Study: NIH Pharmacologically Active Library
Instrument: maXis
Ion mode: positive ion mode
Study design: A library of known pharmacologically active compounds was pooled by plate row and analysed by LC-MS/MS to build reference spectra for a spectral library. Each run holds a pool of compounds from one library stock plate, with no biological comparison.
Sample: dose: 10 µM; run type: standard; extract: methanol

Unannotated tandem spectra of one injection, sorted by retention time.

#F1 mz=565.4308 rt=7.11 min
131.839:0.26
135.116:0.25
162.148:0.33
184.891:0.48
185.887:0.26
270.098:0.29
344.203:0.25
349.935:0.26
353.088:0.26
541.302:0.29
562.344:0.32
563.384:1.00
563.445:0.28
565.437:0.29

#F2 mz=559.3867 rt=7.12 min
133.101:0.56
184.892:0.80
194.119:0.70
226.162:0.62
226.224:0.58
317.215:0.72
400.384:0.69
412.275:0.56
521.370:0.59
534.286:0.75
554.795:0.63
556.845:0.90
557.388:0.58
557.418:1.00

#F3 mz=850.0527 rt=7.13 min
52.930:0.33
185.114:0.32
275.198:0.40
335.266:0.35
336.284:0.33
369.257:0.31
383.131:0.31
385.229:0.33
440.171:0.31
448.815:0.31
471.963:0.35
647.177:0.32
675.973:0.36
807.995:1.00

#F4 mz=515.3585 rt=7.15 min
95.085:0.15
114.979:0.17
207.130:0.17
226.952:0.15
262.218:0.19
278.145:0.16
282.992:0.15
297.143:0.18
328.202:0.16
401.181:0.16
453.325:0.17
485.300:0.17
513.403:0.21
515.351:1.00

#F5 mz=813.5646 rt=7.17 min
129.986:0.68
134.093:0.68
149.012:0.73
223.024:0.71
233.177:0.76
286.121:0.67
325.205:0.70
352.147:0.65
353.848:0.71
409.254:1.00
458.429:0.67
505.763:0.81
589.385:0.70
598.295:0.71

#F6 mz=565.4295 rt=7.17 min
95.083:0.43
107.082:0.53
119.087:0.44
133.101:0.44
135.123:0.54
153.125:0.44
177.170:0.56
203.137:0.43
233.126:0.51
323.138:0.45
388.428:0.48
462.409:0.46
563.363:1.00
563.435:0.45

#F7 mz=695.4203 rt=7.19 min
107.086:0.36
113.059:1.00
123.119:0.42
135.115:0.43
145.086:0.38
177.163:0.61
189.055:0.47
195.175:0.43
223.170:0.52
224.171:0.35
243.106:0.48
251.103:0.38
263.105:0.34
279.098:0.34

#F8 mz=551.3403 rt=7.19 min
95.050:0.40
95.082:0.42
105.068:0.59
107.085:0.54
109.102:0.83
111.117:0.41
119.086:0.46
135.115:0.47
153.125:0.56
156.095:0.41
177.162:0.87
197.098:0.61
225.092:0.87
245.118:1.00

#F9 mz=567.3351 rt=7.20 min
95.088:0.25
105.069:0.24
107.087:0.37
109.062:0.24
109.102:1.00
119.086:0.44
121.102:0.25
135.115:0.26
137.095:0.81
153.125:0.31
177.163:0.62
187.111:0.32
261.112:0.89
263.145:0.24

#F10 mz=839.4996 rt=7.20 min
95.087:0.34
107.088:0.38
121.100:0.38
133.102:0.31
135.119:0.35
145.085:0.62
145.104:0.29
177.163:0.82
195.172:1.00
223.169:0.73
243.099:0.50
281.122:0.44
293.126:0.32
303.137:0.50

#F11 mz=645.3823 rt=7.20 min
107.051:0.42
109.098:1.00
134.112:0.35
146.042:0.36
177.165:0.34
183.121:0.40
197.903:0.36
243.178:0.47
246.104:0.35
251.062:0.38
277.119:0.44
313.116:0.35
319.142:0.56
381.190:0.38

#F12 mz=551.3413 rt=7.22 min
95.049:0.34
95.084:0.31
107.086:0.50
109.101:0.46
119.083:0.35
121.102:0.57
135.117:0.30
137.095:0.32
177.164:0.34
189.053:0.40
205.165:0.36
225.094:0.62
226.095:0.30
245.115:1.00

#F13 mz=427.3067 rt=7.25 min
93.064:0.94
95.054:0.96
108.088:1.00
109.100:0.67
149.840:1.00
177.130:0.67
213.152:0.62
240.105:0.69
269.215:0.71
308.230:0.75
347.263:0.63
350.253:0.67
368.263:0.65
424.378:0.63

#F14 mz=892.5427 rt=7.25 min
123.075:0.56
153.051:0.60
183.064:0.60
184.900:0.58
265.950:0.82
272.169:0.65
283.273:0.74
335.157:0.61
427.280:0.60
539.881:0.68
591.305:0.69
638.442:0.69
753.409:0.74
889.558:1.00

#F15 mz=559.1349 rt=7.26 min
60.894:0.86
107.970:0.72
119.091:0.88
141.042:0.83
144.079:0.83
166.084:0.79
174.126:0.76
191.133:0.71
215.077:0.72
223.068:0.95
343.129:0.78
411.300:0.81
522.396:0.71
557.433:1.00

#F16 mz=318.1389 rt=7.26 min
91.053:0.14
105.068:0.21
114.012:0.38
116.008:0.43
128.061:0.15
138.092:0.23
141.021:1.00
142.024:0.16
143.017:0.86
144.024:0.20
146.072:0.19
161.097:0.42
178.124:0.47
286.134:0.19

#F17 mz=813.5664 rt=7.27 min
132.998:0.66
271.198:0.77
294.811:0.81
337.834:0.68
345.293:0.65
375.201:0.66
407.291:1.00
504.346:0.73
558.453:0.76
621.424:0.71
645.199:0.74
646.388:0.68
770.217:0.66
810.036:0.74

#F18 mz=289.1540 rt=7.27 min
121.072:0.50
132.086:0.44
139.919:0.48
158.043:0.48
158.100:0.45
162.132:0.45
174.088:0.90
180.820:0.47
182.992:0.44
200.104:0.44
230.158:1.00
233.168:0.48
272.198:0.57
273.207:0.93

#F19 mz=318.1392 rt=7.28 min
105.066:0.14
114.012:0.38
116.008:0.35
121.105:0.19
128.065:0.14
135.102:0.14
141.021:1.00
142.027:0.15
143.015:0.27
144.029:0.21
146.075:0.25
161.099:0.25
191.877:0.14
256.111:0.14

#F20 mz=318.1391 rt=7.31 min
93.081:0.08
95.990:0.10
105.067:0.13
114.010:0.56
116.008:0.21
128.055:0.09
131.086:0.11
133.103:0.25
136.077:0.11
138.092:0.08
141.021:1.00
143.020:0.46
161.098:0.23
178.122:0.15

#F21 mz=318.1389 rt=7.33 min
114.012:0.58
116.005:0.47
120.080:0.19
141.022:1.00
142.028:0.19
143.018:0.32
146.072:0.22
161.097:0.28
162.097:0.20
178.124:0.28
193.106:0.21
260.058:0.34
301.229:0.19
316.231:0.21

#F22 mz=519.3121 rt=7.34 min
109.100:0.15
117.932:0.19
132.989:0.18
189.122:0.15
219.174:0.16
243.142:0.28
244.138:0.14
263.282:0.14
264.197:0.16
301.081:0.15
316.241:0.15
516.382:0.23
517.355:0.26
519.314:1.00

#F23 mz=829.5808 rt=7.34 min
409.286:0.13
687.427:0.14
715.431:0.15
716.437:0.15
717.451:0.26
718.475:0.16
726.499:0.22
727.521:0.13
754.493:0.21
755.498:1.00
756.496:0.44
757.512:0.19
773.508:0.22
829.577:0.32

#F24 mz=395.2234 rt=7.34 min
52.933:0.44
100.969:0.41
124.965:0.42
144.995:0.45
145.017:0.64
153.020:0.65
156.014:0.66
156.981:1.00
157.024:0.44
167.037:0.53
170.997:0.61
171.021:0.61
174.987:0.62
184.986:0.69

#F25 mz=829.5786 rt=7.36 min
440.276:0.18
477.358:0.18
716.436:0.40
717.437:0.24
718.440:0.21
726.490:0.27
727.487:0.22
754.482:0.25
755.499:1.00
756.503:0.39
773.501:0.22
827.542:0.19
829.570:0.24
829.583:0.37

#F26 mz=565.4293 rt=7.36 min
109.100:0.22
111.044:0.26
157.094:0.23
197.050:0.24
218.997:0.24
295.276:0.23
373.215:0.24
441.291:0.26
496.310:0.37
522.310:0.26
523.421:0.24
563.372:1.00
563.473:0.23
565.428:0.67

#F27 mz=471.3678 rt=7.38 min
72.980:0.12
99.076:0.10
147.115:0.10
237.120:0.10
250.062:1.00
251.062:0.17
306.124:0.55
307.127:0.13
362.187:0.59
375.186:0.16
418.247:0.22
450.731:0.10
469.370:0.15
471.368:0.24

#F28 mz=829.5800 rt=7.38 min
243.122:0.22
356.393:0.20
496.294:0.26
552.360:0.16
718.979:0.17
754.493:0.25
755.495:1.00
756.504:0.51
757.508:0.31
773.507:0.18
784.583:0.16
812.582:0.15
827.525:0.15
829.575:0.17

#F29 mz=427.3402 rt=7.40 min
109.104:0.27
135.077:0.18
135.123:0.22
185.116:0.22
221.052:0.20
247.092:0.18
253.135:0.20
266.827:0.22
267.117:0.17
272.110:0.18
326.211:0.19
336.332:0.22
387.229:0.17
427.338:1.00

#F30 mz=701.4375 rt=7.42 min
176.067:0.41
187.073:0.52
228.155:0.37
273.083:0.36
339.284:0.45
399.154:0.36
589.302:0.85
590.380:0.37
614.354:0.41
615.406:0.43
617.370:0.71
645.372:1.00
646.374:0.52
699.445:0.42

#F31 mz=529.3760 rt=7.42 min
120.984:0.79
163.153:0.76
184.896:1.00
187.189:0.72
236.104:0.72
240.171:0.76
288.185:0.85
307.169:0.76
332.231:0.74
346.793:0.85
413.039:0.91
446.516:0.74
508.296:0.81
511.824:0.81

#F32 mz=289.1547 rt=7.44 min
66.072:0.50
117.056:0.95
121.914:0.67
144.979:0.62
161.856:1.00
163.145:0.66
168.078:0.60
199.132:0.86
214.150:0.53
230.897:0.59
245.178:0.45
273.132:0.55
287.186:0.66
287.216:0.57

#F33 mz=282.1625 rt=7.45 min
105.044:0.23
105.071:0.26
119.087:0.40
120.055:0.53
155.065:0.24
179.072:0.19
183.067:1.00
184.074:0.27
197.077:0.17
226.099:0.57
227.102:0.32
239.106:0.22
266.121:0.21
282.161:0.26

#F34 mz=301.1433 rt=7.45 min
122.084:0.56
145.046:0.54
170.094:0.58
171.106:0.51
173.108:0.48
184.116:0.74
185.119:0.61
212.110:0.50
230.153:0.59
241.097:0.48
246.188:1.00
266.168:0.52
285.243:0.51
287.176:0.51

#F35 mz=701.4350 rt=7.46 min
175.130:0.34
187.071:0.43
239.024:0.34
285.139:0.35
386.183:0.34
478.293:0.33
517.296:0.30
589.302:0.45
614.083:0.36
617.377:0.41
645.367:0.50
646.374:0.46
647.350:0.41
699.461:1.00

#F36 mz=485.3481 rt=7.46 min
113.020:0.21
118.983:0.22
127.974:0.23
151.115:0.22
179.152:0.23
184.887:0.24
271.025:0.23
332.155:0.22
386.281:0.21
457.369:0.23
482.241:0.24
483.358:0.53
483.420:0.40
485.348:1.00

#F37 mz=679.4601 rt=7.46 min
141.011:0.30
344.772:0.32
383.139:0.44
439.200:0.82
495.258:0.62
496.278:0.66
551.320:1.00
552.330:0.47
607.386:0.64
608.417:0.43
624.395:0.31
664.456:0.31
677.428:0.33
679.464:0.55

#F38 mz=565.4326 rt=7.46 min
154.016:0.21
163.108:0.18
174.094:0.19
239.126:0.18
290.165:0.25
292.867:0.18
300.111:0.19
301.271:0.18
447.324:0.20
493.322:0.20
521.346:0.20
523.234:0.22
563.377:1.00
565.433:0.41

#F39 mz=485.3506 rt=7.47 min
232.182:0.43
287.196:0.37
318.294:0.38
319.172:0.37
321.066:0.37
326.244:0.37
350.245:0.33
359.023:0.33
438.349:0.33
452.428:0.39
458.071:0.36
483.360:1.00
483.392:0.44
483.514:0.39

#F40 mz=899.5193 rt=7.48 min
148.050:0.23
163.036:0.23
184.890:0.26
228.211:0.23
231.106:0.24
237.139:0.22
311.148:0.24
512.253:0.22
596.320:0.23
638.353:0.22
767.304:0.23
820.795:0.27
897.470:0.36
899.514:1.00

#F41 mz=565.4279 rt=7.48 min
107.970:0.27
129.986:0.21
280.707:0.20
291.873:0.20
295.092:0.26
312.892:0.21
332.206:0.21
453.224:0.20
494.406:0.20
527.436:0.21
543.012:0.21
562.408:0.20
563.377:1.00
565.422:0.66

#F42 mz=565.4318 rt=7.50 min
101.957:0.26
135.123:0.28
219.168:0.29
272.159:0.28
284.292:0.26
317.180:0.28
523.389:0.51
523.457:0.31
525.386:0.31
525.406:0.30
527.344:0.34
562.391:0.27
563.370:1.00
565.431:0.40

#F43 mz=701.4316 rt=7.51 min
133.085:0.34
187.076:0.45
226.960:0.39
303.257:0.32
304.235:0.37
320.905:0.32
322.194:0.29
589.298:0.39
645.379:0.85
646.377:0.53
698.970:0.34
699.413:0.51
699.480:1.00
701.422:0.59

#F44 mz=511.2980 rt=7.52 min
122.097:0.09
202.106:0.13
227.181:0.13
228.187:0.12
259.110:0.10
275.115:0.57
278.297:0.10
353.264:0.12
354.822:0.11
455.243:0.11
482.284:0.10
494.777:0.12
509.379:0.28
511.294:1.00

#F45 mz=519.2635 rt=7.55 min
132.084:0.04
205.193:0.04
325.345:0.05
327.762:0.04
352.210:0.06
363.170:0.05
400.735:0.06
436.367:0.05
479.268:0.20
480.263:0.09
481.345:0.05
503.222:0.04
516.421:0.04
519.260:1.00

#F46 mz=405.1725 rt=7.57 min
105.963:0.05
115.052:0.05
131.980:0.18
132.989:0.19
137.993:0.05
164.961:1.00
165.963:0.11
166.957:0.17
167.957:0.07
195.074:0.05
210.140:0.05
218.972:0.16
219.970:0.09
220.968:0.05

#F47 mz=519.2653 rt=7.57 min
147.083:0.05
189.018:0.05
251.053:0.06
252.056:0.04
287.105:0.06
301.817:0.05
401.214:0.09
402.223:0.04
459.354:0.04
479.269:0.69
480.270:0.19
481.262:0.08
517.457:0.06
519.259:1.00

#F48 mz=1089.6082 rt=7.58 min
293.133:0.11
427.151:1.00
428.152:0.20
429.147:0.19
430.141:0.07
431.165:0.07
437.012:0.06
519.263:0.08
551.318:0.06
619.176:0.06
620.187:0.06
685.433:0.62
686.428:0.21
1005.510:0.09

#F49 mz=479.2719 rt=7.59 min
95.050:0.03
95.083:0.03
216.179:0.03
251.047:0.15
252.046:0.10
253.054:0.05
307.101:0.04
308.108:0.04
309.114:0.05
334.921:0.03
364.165:0.04
365.181:0.05
459.308:0.03
479.267:1.00

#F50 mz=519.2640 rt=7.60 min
251.051:0.10
295.889:0.05
307.117:0.05
308.108:0.05
363.170:0.07
401.281:0.05
424.382:0.05
430.525:0.05
479.269:0.26
480.271:0.07
498.477:0.06
517.360:0.06
517.365:0.05
519.261:1.00

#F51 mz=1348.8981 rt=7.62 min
685.435:1.00
686.438:0.49
687.440:0.12
688.444:0.04

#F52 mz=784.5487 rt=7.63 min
105.967:0.10
122.096:1.00
123.096:0.26
124.088:0.23
440.207:0.14
495.258:0.19
496.261:0.16
551.321:0.19
607.394:0.10
608.401:0.18
619.216:0.10
685.440:0.11
686.438:0.11
781.521:0.09

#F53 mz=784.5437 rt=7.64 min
93.056:0.07
122.097:1.00
122.125:0.08
123.095:0.22
124.087:0.29
150.856:0.09
495.264:0.13
551.318:0.09
552.337:0.09
607.374:0.15
663.423:0.08
664.458:0.07
685.433:0.14
686.441:0.11

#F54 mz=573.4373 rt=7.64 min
100.081:0.27
121.065:0.23
139.005:0.20
161.138:0.21
184.887:0.22
206.155:0.20
385.460:0.27
448.293:0.21
519.267:0.27
532.701:0.21
533.151:0.20
560.732:0.24
570.844:0.21
573.430:1.00

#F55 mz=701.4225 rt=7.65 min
48.985:0.58
149.135:0.47
183.100:0.44
227.118:0.59
373.450:0.44
645.348:0.53
646.377:0.62
650.265:0.46
685.421:0.44
698.416:0.47
698.474:0.48
698.648:0.46
699.383:1.00
699.456:0.68

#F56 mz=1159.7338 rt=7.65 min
388.165:0.14
495.261:0.28
495.368:0.13
496.262:0.17
497.282:0.54
497.375:0.19
498.295:0.23
498.341:0.16
499.292:0.14
499.379:0.27
685.431:0.98
686.429:1.00
687.432:0.25
688.448:0.20

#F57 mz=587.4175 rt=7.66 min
200.866:0.12
206.896:0.13
217.104:0.09
242.843:0.09
339.295:0.09
367.230:0.09
399.055:0.09
473.444:0.11
517.007:0.10
519.259:0.23
542.416:0.10
547.390:0.11
578.382:0.12
587.412:1.00

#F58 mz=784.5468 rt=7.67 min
66.880:0.09
122.097:1.00
123.098:0.27
124.087:0.22
125.090:0.08
257.923:0.07
439.209:0.10
495.264:0.15
496.273:0.09
551.322:0.14
552.333:0.08
664.474:0.08
685.424:0.09
686.424:0.14

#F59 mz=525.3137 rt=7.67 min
149.123:0.20
177.162:0.22
179.178:0.26
184.884:0.21
229.150:0.21
275.117:0.38
324.119:0.24
331.162:0.24
370.241:0.20
380.351:0.20
405.057:0.20
523.257:0.22
523.610:0.20
525.309:1.00

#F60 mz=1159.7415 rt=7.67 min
255.179:0.10
497.290:0.41
497.324:0.60
497.374:0.12
498.280:0.12
498.329:0.17
499.359:0.13
655.242:0.11
664.456:0.13
685.434:1.00
686.436:0.38
687.446:0.16
688.436:0.15
696.813:0.11

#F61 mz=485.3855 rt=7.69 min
94.866:0.21
121.072:0.16
137.134:0.22
146.095:0.21
157.099:0.17
185.917:0.26
191.136:0.15
205.005:0.16
333.251:0.21
416.270:0.19
466.218:0.17
479.918:0.18
483.395:0.15
485.381:1.00

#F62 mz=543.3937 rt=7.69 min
100.955:0.95
132.998:0.75
133.081:0.71
143.082:0.90
156.063:1.00
259.922:0.81
265.055:0.68
273.955:0.70
307.183:0.90
460.849:0.95
482.416:0.70
511.194:0.75
512.320:0.64
541.443:0.71

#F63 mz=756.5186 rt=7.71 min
94.064:0.75
94.088:0.23
95.068:0.23
240.133:0.20
308.957:0.22
427.240:0.24
440.200:0.25
610.316:0.24
644.380:0.21
685.437:1.00
686.433:0.88
687.442:0.29
712.998:0.20
753.457:0.27

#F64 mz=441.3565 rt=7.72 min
95.089:0.24
147.114:0.28
187.008:0.21
191.143:0.25
191.197:0.21
253.195:0.20
262.053:0.24
273.109:0.19
297.115:0.20
311.165:0.20
352.679:1.00
353.178:0.62
353.673:0.36
441.353:0.28

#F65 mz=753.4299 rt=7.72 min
94.073:0.14
389.209:0.11
577.248:0.10
605.399:0.20
607.402:0.17
608.389:0.12
685.435:1.00
686.440:0.24
687.456:0.12
688.446:0.11
692.385:0.12
694.907:0.11
749.992:0.11
751.617:0.10

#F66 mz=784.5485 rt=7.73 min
107.074:0.07
122.096:1.00
123.094:0.25
124.086:0.26
439.206:0.09
440.219:0.04
495.267:0.15
496.273:0.07
497.268:0.04
551.325:0.12
552.335:0.05
607.386:0.10
663.454:0.06
686.444:0.05

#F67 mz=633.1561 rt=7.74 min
100.939:0.27
223.253:0.36
225.042:0.47
273.119:0.30
285.003:0.28
286.025:0.27
299.071:0.28
301.053:0.44
356.061:0.43
456.088:0.28
485.441:0.39
583.680:0.27
631.426:0.64
633.149:1.00

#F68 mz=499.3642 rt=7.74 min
54.001:0.10
107.086:0.11
189.157:0.10
201.176:0.14
233.783:0.13
275.182:0.10
281.150:0.12
298.197:0.13
361.262:0.10
442.234:0.12
453.351:0.10
474.848:0.12
497.266:0.25
499.361:1.00

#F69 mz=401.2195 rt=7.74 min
191.144:1.00
222.020:0.89
224.022:0.68
250.065:0.69
271.113:0.96
309.045:0.63
319.118:0.64
325.651:0.65
344.665:0.68
352.679:0.90
353.175:0.82
353.679:0.64
354.170:0.67
399.278:0.87

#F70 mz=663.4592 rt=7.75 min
251.046:0.08
327.077:0.22
328.081:0.05
383.140:0.51
384.144:0.12
439.203:0.70
440.204:0.13
495.265:1.00
496.269:0.34
497.268:0.04
551.327:0.36
552.329:0.18
607.388:0.12
608.392:0.06

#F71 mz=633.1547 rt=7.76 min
153.017:0.23
191.153:0.25
269.993:0.20
294.729:0.20
300.073:0.19
316.879:0.20
342.002:0.18
369.105:0.19
473.552:0.23
519.272:0.20
613.033:0.19
631.434:0.25
631.500:0.19
633.147:1.00

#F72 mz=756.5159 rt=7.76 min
94.065:0.45
95.069:0.16
186.115:0.16
222.077:0.17
552.196:0.18
559.196:0.17
670.961:0.17
685.435:1.00
686.435:0.61
687.439:0.38
691.406:0.24
692.414:0.16
693.391:0.16
740.500:0.16

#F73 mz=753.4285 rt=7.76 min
94.064:0.31
144.096:0.10
495.249:0.11
535.294:0.09
551.291:0.10
552.341:0.11
591.370:0.13
647.432:0.15
685.434:1.00
686.437:0.47
687.455:0.21
750.155:0.10
750.478:0.15
751.004:0.10

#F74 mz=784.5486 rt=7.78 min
60.035:0.03
106.065:0.04
122.097:1.00
123.095:0.17
124.087:0.13
495.262:0.10
496.267:0.04
497.271:0.05
551.326:0.03
551.337:0.10
607.389:0.08
663.449:0.04
685.423:0.03
686.455:0.03

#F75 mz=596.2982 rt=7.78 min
113.054:0.11
123.113:0.09
235.169:0.10
282.135:0.13
296.238:0.09
314.104:0.09
371.184:0.12
441.207:0.10
481.301:0.09
497.273:0.16
541.154:0.09
562.364:0.09
594.581:0.09
596.290:1.00

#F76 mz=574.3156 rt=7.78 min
47.961:0.38
116.016:0.92
147.114:0.40
190.196:0.38
203.106:0.66
291.117:0.56
376.086:0.40
417.197:0.39
434.946:0.37
445.195:1.00
469.770:0.43
537.285:0.54
537.314:0.82
543.294:0.91

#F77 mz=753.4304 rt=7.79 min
92.047:0.15
94.064:0.31
201.122:0.18
427.277:0.15
467.275:0.14
551.316:0.16
663.433:0.18
685.436:1.00
686.430:0.75
687.320:0.15
687.437:0.22
691.914:0.25
692.422:0.13
751.003:0.23

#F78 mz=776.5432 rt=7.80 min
367.699:0.17
383.144:0.18
439.199:0.35
440.208:0.20
495.262:1.00
496.264:0.53
551.318:0.36
551.361:0.28
552.330:0.21
607.389:0.53
608.396:0.38
609.409:0.19
610.409:0.18
663.455:0.28

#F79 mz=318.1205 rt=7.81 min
119.086:0.66
135.079:0.45
141.020:0.56
154.018:0.64
196.075:0.41
197.078:0.80
217.030:0.48
223.089:0.49
260.056:1.00
262.057:0.72
300.088:0.47
302.088:0.62
316.125:0.88
316.265:0.63

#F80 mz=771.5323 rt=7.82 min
108.080:1.00
109.074:0.30
113.075:0.07
114.094:0.09
219.168:0.07
412.780:0.07
452.076:0.09
474.293:0.08
495.258:0.11
551.329:0.16
607.397:0.10
608.393:0.09
685.426:0.17
729.385:0.07

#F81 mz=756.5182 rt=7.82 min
94.064:1.00
95.066:0.18
101.057:0.18
192.018:0.27
203.072:0.24
313.191:0.23
495.109:0.18
537.346:0.18
685.433:0.62
686.428:0.42
687.442:0.38
692.406:0.23
701.486:0.25
717.533:0.18

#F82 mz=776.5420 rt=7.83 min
114.091:0.39
327.072:0.29
382.383:0.26
439.205:0.30
495.259:0.73
496.265:0.82
551.322:0.82
552.312:0.21
552.353:0.37
591.499:0.22
607.393:1.00
608.397:0.41
663.437:0.39
664.459:0.41

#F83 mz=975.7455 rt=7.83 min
147.120:0.21
265.963:0.21
309.131:0.24
316.257:0.85
317.267:0.23
439.203:0.24
495.259:0.25
496.259:0.30
607.393:0.32
663.449:0.54
664.471:0.33
675.426:0.30
676.458:0.21
975.735:1.00

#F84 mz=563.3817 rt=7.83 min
255.878:0.89
282.029:0.80
329.986:0.73
353.186:0.84
359.041:0.75
385.988:0.63
408.023:0.84
419.056:0.73
496.115:0.66
502.100:0.91
503.318:0.63
560.308:0.69
560.383:0.63
561.389:1.00

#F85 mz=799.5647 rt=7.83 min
122.080:0.09
134.098:0.17
136.112:1.00
137.110:0.25
138.091:0.09
139.075:0.09
139.108:0.09
140.145:0.09
226.953:0.10
467.775:0.11
496.270:0.09
685.437:0.16
686.415:0.11
796.564:0.09

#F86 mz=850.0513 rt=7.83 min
67.004:0.24
185.109:1.00
186.093:0.25
186.114:0.29
186.129:0.35
187.094:0.23
188.141:0.31
190.157:0.22
685.428:0.65
686.440:0.43
687.433:0.24
807.984:0.32
809.005:0.22
846.568:0.21

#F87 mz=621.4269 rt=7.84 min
155.070:0.71
241.864:0.45
242.970:0.49
276.117:0.41
282.818:0.55
437.228:0.45
456.224:0.41
495.911:0.50
574.821:0.47
581.473:0.41
618.428:0.41
619.381:0.49
619.389:0.91
619.422:1.00

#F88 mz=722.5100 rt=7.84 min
383.140:0.06
384.146:0.02
439.202:0.13
440.203:0.05
495.263:0.19
496.268:0.06
551.326:0.09
552.323:0.04
607.383:0.06
608.392:0.02
685.434:1.00
686.436:0.22

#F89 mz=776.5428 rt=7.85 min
60.908:0.25
114.090:0.38
327.078:0.25
384.139:0.25
439.207:0.33
440.212:0.27
495.263:1.00
496.268:0.63
551.330:0.46
552.344:0.26
553.329:0.28
607.392:0.77
608.390:0.37
663.439:0.27

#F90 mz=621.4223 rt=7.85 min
46.906:0.23
133.102:0.19
272.324:0.23
287.169:0.18
340.355:0.19
361.224:0.20
370.272:0.19
425.415:0.18
487.328:0.18
515.338:0.21
577.994:0.22
618.347:0.16
619.420:0.30
621.423:1.00

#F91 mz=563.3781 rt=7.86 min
208.123:0.13
210.123:0.12
225.077:0.10
240.958:0.09
249.183:0.13
291.085:0.10
291.112:0.19
331.198:0.09
439.178:0.11
458.067:0.14
471.799:0.10
560.380:0.12
561.349:0.10
563.372:1.00
